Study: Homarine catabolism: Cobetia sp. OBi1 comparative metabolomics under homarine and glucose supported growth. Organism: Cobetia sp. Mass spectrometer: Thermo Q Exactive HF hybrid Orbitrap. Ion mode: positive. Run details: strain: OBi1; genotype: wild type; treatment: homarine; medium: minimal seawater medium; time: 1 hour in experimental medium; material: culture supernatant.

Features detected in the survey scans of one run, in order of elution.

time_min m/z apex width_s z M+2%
0.08 84.045 2.0e5 3 - -
0.08 219.048 1.8e5 3 - -
0.09 275.143 1.8e5 4 - -
0.09 198.124 1.7e5 4 - -
0.09 83.015 1.7e5 5 - -
0.09 122.097 1.6e5 6 - -
0.09 174.113 1.4e5 3 - -
0.09 101.108 1.3e5 5 - -
0.09 84.081 1.2e5 5 - -
0.09 71.050 1.1e5 5 - -
0.09 68.050 1.0e5 6 - -
0.09 115.076 9.1e4 6 - -
0.11 138.092 8.9e4 4 - -
0.11 108.081 8.5e4 33 - -
0.11 227.527 5.4e4 6 - -
0.11 120.081 5.1e4 4 - -
0.11 157.097 4.9e4 5 - -
0.13 147.113 1.4e5 7 - -
0.13 136.022 1.1e5 19 - -
0.13 151.087 7.1e4 5 - -
0.13 167.082 6.6e4 7 - -
0.13 365.104 4.5e4 4 - -
0.14 268.155 1.3e5 9 - -
0.14 139.988 1.2e5 52 - -
0.14 95.019 1.2e5 27 - -
0.14 257.153 1.0e5 8 - -
0.14 141.984 6.3e4 43 - -
0.14 210.029 4.4e4 11 - -
0.16 339.182 8.3e4 81 - -
0.16 283.144 7.9e4 10 - -
0.16 312.230 6.5e4 14 - -
0.16 156.991 5.7e4 21 - -
0.16 186.953 4.4e4 12 - -
0.16 363.088 4.1e4 6 - -
0.16 533.351 3.1e4 10 - -
0.16 189.135 3.0e4 10 - -
0.19 73.040 1.4e5 35 - -
0.19 111.081 2.3e4 18 - -
0.21 354.099 2.1e5 82 - -
0.21 140.144 9.8e4 10 - -
